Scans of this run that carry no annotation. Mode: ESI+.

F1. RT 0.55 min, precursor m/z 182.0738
{87.0438, 4}; {91.0532, 8}; {96.0747, 3}; {97.9662, 9}; {107.0439, 4}; {115.9746, 3}; {118.0616, 4}; {119.0473, 13}; {120.0495, 5}; {123.0413, 32}; {136.0741, 100}; {137.0782, 6}; {141.9582, 11}; {147.0424, 14}; {154.0668, 5}; {158.9742, 3}; {159.9670, 6}; {165.0528, 97}; {166.0568, 4}

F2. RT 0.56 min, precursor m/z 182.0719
{91.0493, 4}; {119.0459, 13}; {123.0424, 20}; {136.0732, 100}; {137.0774, 7}; {141.9584, 5}; {147.0428, 27}; {147.0663, 3}; {159.9648, 8}; {165.0527, 52}; {166.0522, 4}

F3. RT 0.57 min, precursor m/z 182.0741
{91.0530, 4}; {97.9677, 5}; {119.0475, 15}; {119.0727, 5}; {123.0418, 23}; {136.0737, 100}; {137.0809, 11}; {147.0401, 13}; {154.0770, 5}; {165.0534, 82}; {166.0499, 5}

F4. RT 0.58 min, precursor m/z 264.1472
{81.0439, 5}; {86.0943, 11}; {98.0993, 5}; {102.0376, 5}; {103.0459, 5}; {107.0590, 6}; {122.0692, 100}; {128.1089, 8}; {131.0525, 14}; {132.1027, 25}; {144.0464, 53}; {148.0908, 5}; {159.0731, 5}; {166.0777, 5}; {174.0663, 5}; {182.1142, 9}; {189.0392, 5}; {191.1601, 7}; {193.1035, 7}; {200.1271, 44}; {201.1309, 6}; {218.1341, 7}; {228.1213, 8}; {236.1680, 5}; {246.0836, 9}; {246.1325, 54}; {247.1394, 9}; {253.0734, 7}

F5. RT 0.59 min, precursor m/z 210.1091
{101.0573, 4}; {106.0626, 3}; {109.0713, 2}; {110.0559, 18}; {123.0904, 3}; {123.9438, 3}; {126.9698, 3}; {132.0989, 17}; {135.9417, 3}; {137.0421, 3}; {138.1288, 5}; {150.1285, 3}; {151.0910, 3}; {163.0838, 4}; {164.0796, 4}; {166.1159, 2}; {175.1157, 6}; {181.1293, 2}; {187.9835, 4}; {193.0821, 2}; {193.1057, 2}; {197.0066, 4}; {199.0445, 3}; {201.0165, 3}; {204.1478, 3}; {210.1100, 100}

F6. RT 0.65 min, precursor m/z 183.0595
{97.9661, 19}; {113.9607, 25}; {115.9798, 10}; {124.9552, 8}; {136.0764, 7}; {137.0081, 6}; {140.9635, 7}; {141.9571, 58}; {147.0637, 6}; {148.0367, 4}; {154.0015, 6}; {155.9681, 7}; {156.8873, 6}; {159.9668, 100}; {160.9675, 6}; {164.0678, 9}; {165.0142, 8}; {165.0772, 6}; {166.0464, 66}; {166.0799, 5}; {170.9725, 7}; {177.9599, 6}; {181.0928, 6}; {183.0630, 22}

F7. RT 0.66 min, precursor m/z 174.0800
{87.0423, 45}; {128.0682, 43}; {128.9838, 39}; {130.0847, 43}; {155.0764, 60}; {156.0311, 30}; {156.0643, 90}; {167.9905, 42}; {174.0793, 100}

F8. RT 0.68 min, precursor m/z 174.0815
{87.0417, 23}; {87.0911, 31}; {113.9614, 32}; {116.0427, 21}; {126.0486, 19}; {130.9789, 38}; {143.0141, 26}; {151.0068, 38}; {174.0787, 100}

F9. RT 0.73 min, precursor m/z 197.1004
{83.0473, 13}; {96.0418, 100}; {97.0456, 11}; {101.0582, 35}; {110.0599, 13}; {130.0850, 12}; {133.0843, 15}; {174.9653, 11}

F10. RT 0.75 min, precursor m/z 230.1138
{83.0455, 6}; {98.0570, 11}; {111.0397, 9}; {114.0899, 10}; {121.8806, 9}; {124.0721, 12}; {144.0655, 8}; {146.0953, 8}; {153.0877, 11}; {159.0750, 27}; {167.1191, 13}; {174.0947, 14}; {175.0659, 8}; {183.1123, 7}; {184.0656, 9}; {184.0979, 9}; {185.0145, 7}; {189.0103, 7}; {195.8404, 10}; {197.0948, 7}; {201.0852, 10}; {211.0926, 8}; {211.1249, 9}; {212.1073, 17}; {212.9652, 10}; {213.0734, 8}; {230.1111, 100}

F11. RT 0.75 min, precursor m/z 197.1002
{81.0325, 22}; {83.0455, 13}; {96.0426, 100}; {101.0577, 58}; {116.0219, 10}; {123.0646, 10}; {126.0510, 17}; {133.0766, 13}; {137.0694, 12}; {142.0375, 21}; {149.0088, 11}; {152.0932, 20}; {156.8889, 18}; {161.1337, 11}; {167.0742, 16}; {168.0252, 8}; {180.0937, 15}; {180.9523, 12}; {181.0464, 11}; {186.9983, 15}; {192.9984, 12}

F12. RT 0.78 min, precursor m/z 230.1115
{113.0568, 3}; {114.0666, 4}; {125.0603, 5}; {129.0537, 3}; {135.0810, 5}; {139.0852, 4}; {150.0575, 4}; {152.0258, 4}; {152.0701, 9}; {153.0794, 7}; {154.0827, 5}; {154.9364, 4}; {159.0816, 7}; {159.9695, 4}; {167.0697, 9}; {169.0589, 3}; {174.0315, 6}; {182.0765, 6}; {183.0098, 4}; {183.0661, 6}; {191.1116, 4}; {195.0028, 5}; {195.0832, 4}; {211.0655, 7}; {221.0959, 6}; {230.1116, 100}

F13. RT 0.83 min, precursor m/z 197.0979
{83.0482, 14}; {89.0638, 7}; {96.0426, 100}; {101.0583, 48}; {101.1030, 5}; {146.9584, 6}; {154.9972, 10}; {156.9687, 7}; {167.0866, 9}; {180.0547, 7}; {186.9281, 6}; {197.0955, 41}

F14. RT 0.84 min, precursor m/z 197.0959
{84.0527, 6}; {96.0426, 100}; {97.0436, 7}; {101.0570, 38}; {102.0115, 5}; {126.0528, 10}; {132.9080, 10}; {136.1084, 6}; {151.0818, 7}; {152.0526, 5}; {152.0698, 8}; {153.1089, 8}; {154.1315, 9}; {178.0515, 6}; {179.9212, 5}; {185.0546, 10}; {189.0195, 12}; {197.0981, 44}

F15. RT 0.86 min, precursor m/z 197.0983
{83.0451, 25}; {96.0431, 100}; {101.0587, 64}; {126.0303, 14}; {152.0852, 12}; {154.9418, 13}; {169.0746, 10}; {185.0641, 21}; {194.0002, 11}; {197.0966, 73}

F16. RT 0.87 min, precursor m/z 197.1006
{96.0425, 100}; {101.0580, 15}; {104.1109, 5}; {110.0743, 6}; {116.9788, 8}; {135.0477, 6}; {136.0793, 8}; {138.9440, 5}; {139.9833, 4}; {152.0815, 10}; {165.0544, 7}; {171.0932, 8}; {171.9215, 6}; {179.0820, 5}; {197.0996, 38}

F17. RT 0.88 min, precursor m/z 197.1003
{83.0448, 17}; {84.9610, 5}; {85.0528, 7}; {96.0430, 100}; {101.0569, 73}; {102.0627, 6}; {124.0369, 9}; {125.0550, 8}; {133.9444, 6}; {134.0588, 7}; {139.0351, 8}; {150.0542, 7}; {153.9511, 8}; {155.0662, 6}; {159.9516, 10}; {176.0325, 14}; {195.1252, 14}; {197.0968, 39}

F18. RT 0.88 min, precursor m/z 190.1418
{84.0809, 6}; {101.0566, 10}; {112.0719, 5}; {125.9619, 9}; {126.0439, 11}; {145.9838, 8}; {154.1203, 16}; {178.0657, 9}; {181.0367, 6}; {190.1402, 100}

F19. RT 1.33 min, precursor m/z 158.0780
{82.0649, 5}; {84.0412, 6}; {106.9883, 3}; {112.0744, 14}; {116.9756, 15}; {125.0035, 8}; {130.0549, 7}; {135.9400, 5}; {141.9493, 4}; {146.9609, 6}; {158.0792, 100}

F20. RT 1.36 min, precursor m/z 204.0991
{86.0913, 12}; {98.0589, 8}; {132.1001, 10}; {143.9949, 6}; {157.1274, 21}; {161.0943, 6}; {162.9582, 4}; {163.1033, 5}; {170.0204, 5}; {173.0092, 9}; {175.9939, 6}; {180.9633, 6}; {181.0922, 6}; {181.9471, 6}; {185.0159, 6}; {186.0867, 7}; {187.0462, 9}; {187.1002, 6}; {202.1398, 4}; {204.1012, 100}

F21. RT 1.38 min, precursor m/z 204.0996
{86.0956, 15}; {105.0412, 9}; {115.9789, 7}; {128.0273, 7}; {132.0665, 5}; {132.1023, 24}; {135.1041, 6}; {144.9888, 5}; {149.0933, 8}; {155.0687, 7}; {157.1307, 14}; {158.1367, 7}; {158.9818, 14}; {160.9114, 6}; {174.9825, 6}; {179.9494, 6}; {186.0823, 6}; {186.8894, 7}; {186.9637, 10}; {186.9895, 7}; {204.1000, 100}

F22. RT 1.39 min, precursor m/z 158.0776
{97.9672, 5}; {106.9876, 25}; {112.0750, 3}; {125.0020, 10}; {126.0427, 7}; {130.0445, 4}; {131.9703, 4}; {133.9810, 5}; {139.1097, 5}; {153.9552, 6}; {158.0801, 100}

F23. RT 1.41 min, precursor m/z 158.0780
{86.0983, 9}; {90.9470, 6}; {106.9880, 28}; {112.0740, 10}; {125.0013, 8}; {140.0121, 6}; {141.9555, 13}; {153.9546, 5}; {158.0811, 100}

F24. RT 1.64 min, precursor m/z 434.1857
{127.0822, 9}; {130.0845, 7}; {140.0689, 13}; {183.1065, 6}; {200.0891, 10}; {201.0654, 14}; {208.9901, 8}; {212.1083, 8}; {213.0467, 10}; {225.1033, 7}; {250.0491, 10}; {276.0838, 9}; {281.1403, 9}; {306.1046, 7}; {306.1240, 8}; {308.1260, 7}; {323.1496, 6}; {349.9610, 11}; {362.0515, 7}; {368.2325, 5}; {392.1787, 8}; {397.2315, 6}; {416.1399, 10}; {416.1879, 8}; {418.1991, 9}; {434.1890, 100}

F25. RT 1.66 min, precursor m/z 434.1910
{151.0831, 5}; {157.1101, 10}; {160.0615, 7}; {169.0966, 15}; {200.1752, 5}; {225.1127, 4}; {230.0410, 12}; {235.0525, 6}; {252.1183, 6}; {285.1649, 6}; {292.0056, 5}; {331.1315, 7}; {335.1766, 8}; {346.9855, 4}; {353.1017, 5}; {356.1308, 5}; {389.1693, 6}; {403.0876, 11}; {408.9106, 10}; {415.1607, 6}; {434.1867, 100}

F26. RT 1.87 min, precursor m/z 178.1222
{119.0466, 22}; {120.0757, 7}; {136.9244, 3}; {178.1184, 100}

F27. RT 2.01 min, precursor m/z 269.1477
{106.0264, 11}; {115.0241, 7}; {120.0794, 8}; {127.0067, 9}; {130.0475, 12}; {132.1032, 9}; {134.0603, 9}; {138.0672, 9}; {142.0466, 8}; {153.0645, 10}; {157.1294, 9}; {162.0576, 10}; {163.0967, 7}; {164.0940, 8}; {167.0620, 10}; {168.0651, 16}; {169.0980, 11}; {175.1243, 11}; {180.0650, 11}; {180.1012, 11}; {181.1282, 8}; {185.0495, 8}; {203.1266, 8}; {227.1366, 8}; {252.0962, 22}; {254.9985, 11}; {263.0446, 9}; {269.1447, 100}

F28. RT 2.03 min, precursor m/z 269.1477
{98.0775, 7}; {115.0351, 6}; {123.0588, 5}; {123.0719, 9}; {136.0623, 13}; {137.0579, 8}; {139.0940, 6}; {153.0560, 6}; {161.0471, 5}; {164.0814, 6}; {166.0418, 7}; {169.0869, 14}; {180.0186, 6}; {183.0276, 6}; {190.0928, 7}; {193.1279, 7}; {196.0875, 7}; {198.0884, 5}; {204.0222, 7}; {209.0802, 13}; {232.0989, 7}; {233.1026, 14}; {234.1215, 6}; {241.9768, 6}; {245.0961, 8}; {252.0843, 8}; {252.1862, 7}; {269.1486, 100}

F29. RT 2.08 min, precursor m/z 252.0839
{110.0667, 9}; {111.0426, 8}; {121.0993, 9}; {127.0271, 10}; {139.0760, 9}; {141.1012, 8}; {148.0156, 9}; {148.1075, 16}; {149.1038, 10}; {160.0721, 9}; {166.0837, 11}; {168.0436, 12}; {174.0544, 14}; {178.0228, 11}; {178.0481, 8}; {180.0661, 16}; {187.0351, 9}; {193.0401, 14}; {199.0825, 11}; {201.9700, 8}; {206.0661, 9}; {206.1159, 10}; {208.0948, 13}; {213.9197, 10}; {226.1431, 8}; {235.1160, 22}; {243.1463, 9}; {252.0804, 100}

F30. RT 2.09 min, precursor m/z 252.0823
{104.1035, 26}; {122.0230, 14}; {122.0959, 11}; {130.0466, 7}; {136.0566, 9}; {139.0328, 7}; {139.0496, 6}; {143.0303, 6}; {145.0778, 9}; {156.0373, 7}; {158.9639, 7}; {163.0691, 7}; {166.0432, 17}; {169.0426, 9}; {177.0567, 9}; {177.0869, 6}; {183.1138, 7}; {184.0566, 6}; {192.9439, 8}; {198.0393, 8}; {205.0950, 7}; {221.0720, 8}; {223.0292, 6}; {224.0935, 10}; {234.1088, 7}; {240.0672, 7}; {241.1614, 8}; {252.0808, 100}

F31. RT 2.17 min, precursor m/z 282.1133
{81.0310, 8}; {83.0814, 7}; {110.0682, 51}; {113.0309, 7}; {122.0725, 14}; {123.0772, 100}; {124.0849, 97}; {125.0884, 22}; {137.0780, 9}; {139.0938, 15}; {146.0884, 7}; {162.0359, 8}; {163.0249, 7}; {163.0779, 7}; {165.1270, 9}; {179.0945, 8}; {189.0835, 7}; {221.1338, 22}; {234.0937, 11}; {235.1082, 9}; {247.0488, 7}; {249.1288, 12}; {252.1368, 7}; {253.1108, 8}; {265.1077, 13}; {272.0614, 7}; {280.1516, 8}; {282.1115, 38}

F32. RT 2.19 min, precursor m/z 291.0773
{111.0765, 15}; {124.0349, 17}; {136.0157, 19}; {144.1005, 24}; {149.0577, 22}; {160.9878, 15}; {166.0623, 39}; {171.0769, 16}; {178.0555, 23}; {181.0592, 28}; {183.0526, 22}; {186.1225, 21}; {210.0644, 24}; {210.2009, 17}; {219.0630, 16}; {220.0478, 15}; {222.0179, 18}; {230.0359, 18}; {249.0367, 32}; {254.0899, 19}; {255.2597, 19}; {256.8002, 19}; {270.0651, 21}; {275.1147, 69}; {289.0473, 24}; {289.0857, 100}; {289.1517, 16}; {289.1848, 38}

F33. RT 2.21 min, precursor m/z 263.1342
{261.1287, 100}; {263.1341, 32}

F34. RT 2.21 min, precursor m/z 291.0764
{121.1020, 8}; {123.0437, 6}; {135.0422, 12}; {144.0992, 9}; {152.0327, 8}; {152.0742, 6}; {159.0280, 6}; {164.0663, 10}; {177.0492, 8}; {182.1270, 7}; {188.0729, 7}; {189.0376, 15}; {195.0505, 7}; {196.0590, 6}; {202.0082, 8}; {222.1003, 7}; {232.0794, 6}; {236.1273, 15}; {248.0888, 8}; {264.1636, 8}; {265.0820, 6}; {271.1098, 11}; {271.1502, 8}; {273.3224, 8}; {275.1110, 19}; {287.0692, 6}; {289.0870, 95}; {291.0803, 100}

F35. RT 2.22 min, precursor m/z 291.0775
{114.0527, 6}; {119.0471, 5}; {126.0891, 5}; {146.0806, 6}; {157.0298, 5}; {161.1043, 5}; {180.0681, 5}; {187.0885, 5}; {188.0406, 5}; {188.0715, 7}; {195.0487, 5}; {205.0159, 9}; {207.0411, 5}; {221.0673, 7}; {247.0845, 7}; {247.1782, 5}; {255.1330, 6}; {260.1028, 6}; {263.0191, 5}; {264.0085, 5}; {265.0995, 9}; {268.0674, 6}; {273.0852, 6}; {275.1092, 5}; {289.0880, 100}; {289.1269, 7}; {289.1489, 6}; {291.0792, 82}

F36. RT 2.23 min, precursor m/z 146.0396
{86.9710, 15}; {113.0346, 58}; {127.0346, 17}; {127.0625, 20}; {129.1357, 15}; {133.0325, 40}; {142.0358, 24}; {146.0389, 100}

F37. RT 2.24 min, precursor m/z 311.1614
{83.0502, 11}; {103.0358, 8}; {111.0537, 23}; {127.0487, 7}; {134.0564, 8}; {137.0950, 6}; {138.0893, 7}; {145.0579, 10}; {161.0627, 6}; {175.0463, 8}; {178.1194, 7}; {185.0289, 10}; {191.0574, 6}; {199.0663, 6}; {203.0767, 6}; {209.0889, 7}; {211.1061, 26}; {211.1432, 6}; {242.1187, 6}; {242.1373, 7}; {255.1520, 8}; {263.1183, 6}; {271.1233, 9}; {289.1525, 6}; {292.1473, 6}; {304.1113, 8}; {309.1650, 19}; {311.1597, 100}

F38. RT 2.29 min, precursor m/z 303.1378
{110.0698, 11}; {116.0681, 9}; {126.0894, 7}; {128.0078, 7}; {140.0714, 9}; {144.1019, 9}; {148.9326, 7}; {152.0691, 10}; {157.0440, 8}; {158.1009, 9}; {161.0701, 8}; {175.0873, 9}; {181.0186, 7}; {192.1005, 9}; {196.0915, 8}; {199.1071, 9}; {210.0746, 8}; {220.1051, 8}; {223.0723, 10}; {225.0902, 8}; {229.0271, 8}; {262.1130, 10}; {267.1112, 10}; {284.1589, 8}; {285.1268, 18}; {301.0898, 14}; {301.1157, 17}; {303.1387, 100}

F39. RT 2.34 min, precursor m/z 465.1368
{142.0883, 6}; {156.0761, 6}; {158.0535, 6}; {162.0124, 6}; {168.0863, 6}; {173.0474, 6}; {177.0512, 7}; {215.1358, 5}; {221.7862, 6}; {232.1057, 8}; {239.0831, 5}; {283.1119, 5}; {287.1475, 11}; {301.0326, 6}; {336.1342, 5}; {355.1833, 7}; {362.7582, 5}; {376.1350, 7}; {386.0953, 6}; {390.1917, 6}; {391.1246, 6}; {402.1908, 5}; {448.1033, 9}; {451.1886, 7}; {463.0730, 6}; {463.1959, 9}; {463.2764, 6}; {465.1381, 100}

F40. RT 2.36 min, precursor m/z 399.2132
{93.0698, 10}; {114.0987, 9}; {155.0692, 19}; {164.1068, 11}; {176.0656, 8}; {177.1333, 8}; {178.0802, 10}; {184.1222, 11}; {206.1154, 12}; {225.2012, 8}; {233.1279, 8}; {249.9271, 8}; {269.1274, 9}; {277.8527, 9}; {284.0732, 9}; {299.1549, 19}; {306.0345, 12}; {306.1027, 11}; {309.0441, 9}; {318.1029, 9}; {351.0906, 8}; {359.6835, 12}; {366.1263, 9}; {375.1133, 10}; {380.1538, 10}; {396.6921, 9}; {397.2122, 15}; {399.2135, 100}

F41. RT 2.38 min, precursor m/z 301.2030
{89.0579, 15}; {133.0838, 23}; {177.1099, 13}; {283.1731, 100}; {284.1767, 13}

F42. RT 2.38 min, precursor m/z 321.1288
{261.1296, 9}; {319.1343, 100}; {321.1325, 11}

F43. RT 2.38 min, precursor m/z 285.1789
{87.0420, 3}; {89.0577, 100}; {90.0615, 18}; {91.0631, 3}; {107.0653, 3}; {133.0837, 76}; {134.0856, 29}; {151.0938, 5}; {177.1088, 17}; {178.1135, 12}; {195.1200, 8}; {239.1463, 6}; {283.1728, 34}; {285.1779, 7}

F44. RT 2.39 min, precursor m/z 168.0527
{84.9599, 4}; {113.0404, 3}; {115.0036, 2}; {117.0378, 4}; {123.0787, 2}; {125.9882, 2}; {126.0419, 18}; {127.0452, 2}; {128.9830, 1}; {132.9733, 3}; {133.0311, 6}; {135.0569, 4}; {138.0338, 4}; {139.0490, 20}; {143.9939, 4}; {147.0374, 2}; {148.0542, 8}; {149.0203, 2}; {149.1055, 3}; {150.9854, 2}; {151.0107, 3}; {151.0377, 2}; {157.0931, 2}; {168.0524, 100}

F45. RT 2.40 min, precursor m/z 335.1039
{147.0812, 4}; {178.0807, 5}; {221.0658, 4}; {247.0834, 4}; {251.0757, 8}; {256.1268, 3}; {273.1258, 4}; {275.1085, 6}; {317.1500, 6}; {333.0583, 4}; {333.1153, 100}; {335.1042, 68}

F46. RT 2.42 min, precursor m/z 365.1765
{84.0760, 3}; {110.0821, 4}; {120.0776, 5}; {121.0748, 5}; {133.0976, 5}; {137.0569, 4}; {139.0458, 4}; {155.0723, 4}; {158.0943, 5}; {182.0866, 4}; {187.1893, 4}; {188.0646, 5}; {189.0999, 4}; {204.0529, 4}; {217.0863, 5}; {225.0643, 3}; {233.0493, 4}; {250.0116, 5}; {261.0375, 3}; {277.0865, 4}; {288.1537, 3}; {317.1377, 3}; {321.1341, 10}; {325.0803, 4}; {347.1679, 48}; {362.0409, 4}; {363.1584, 17}; {365.1768, 100}

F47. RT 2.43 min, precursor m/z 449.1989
{130.0627, 7}; {170.0686, 8}; {172.0748, 9}; {179.0708, 7}; {212.0756, 8}; {213.0680, 8}; {218.0603, 9}; {220.0704, 7}; {254.0982, 13}; {255.0580, 9}; {258.0992, 9}; {265.1011, 8}; {282.1209, 7}; {283.1111, 9}; {284.9461, 8}; {287.1371, 8}; {291.1044, 8}; {292.1176, 8}; {333.1364, 10}; {346.1293, 9}; {349.0785, 11}; {353.0862, 8}; {366.0759, 9}; {386.2266, 11}; {389.0473, 9}; {420.0172, 8}; {447.2339, 10}; {449.1977, 100}

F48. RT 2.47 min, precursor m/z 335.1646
{84.0812, 8}; {120.0786, 7}; {132.0432, 8}; {144.0747, 15}; {152.0771, 7}; {157.0843, 8}; {159.1205, 8}; {176.0673, 9}; {177.0714, 10}; {207.1110, 7}; {214.9947, 7}; {228.0709, 8}; {230.1414, 8}; {234.1217, 26}; {235.1205, 7}; {240.1067, 8}; {252.2902, 6}; {255.1580, 7}; {257.0939, 8}; {276.1279, 11}; {287.1521, 11}; {303.1400, 31}; {304.1462, 9}; {306.1625, 7}; {317.1484, 7}; {318.1449, 8}; {333.1480, 11}; {335.1631, 100}

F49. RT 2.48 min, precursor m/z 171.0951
{78.9915, 3}; {82.0626, 3}; {83.0488, 3}; {88.9444, 3}; {97.0803, 3}; {108.0721, 3}; {110.0924, 3}; {112.0727, 3}; {116.0466, 3}; {117.0566, 3}; {125.0804, 4}; {126.0921, 8}; {130.0079, 7}; {136.1096, 3}; {148.0128, 7}; {158.0599, 6}; {160.0743, 12}; {161.0821, 4}; {171.0951, 100}

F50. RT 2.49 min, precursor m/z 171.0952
{82.0639, 3}; {100.9378, 1}; {109.0978, 2}; {110.0657, 2}; {112.0748, 2}; {115.0535, 3}; {116.0484, 2}; {118.0321, 2}; {119.0647, 2}; {125.9620, 1}; {126.0618, 2}; {126.0908, 3}; {130.0013, 2}; {138.0840, 3}; {142.0368, 2}; {154.9640, 2}; {157.1312, 2}; {160.0723, 2}; {161.0761, 3}; {171.0958, 100}

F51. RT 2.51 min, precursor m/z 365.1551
{261.1352, 3}; {363.1598, 98}; {365.1541, 100}

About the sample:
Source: Homo sapiens
Acquired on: maXis impact HD
Extract: 90% ethanol-water
Material: stool (fecal swab)
Method: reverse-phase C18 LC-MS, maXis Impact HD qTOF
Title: American Gut Phase 1 - Metabolomics
Keywords: human, stool, fecal, metabolome
Repository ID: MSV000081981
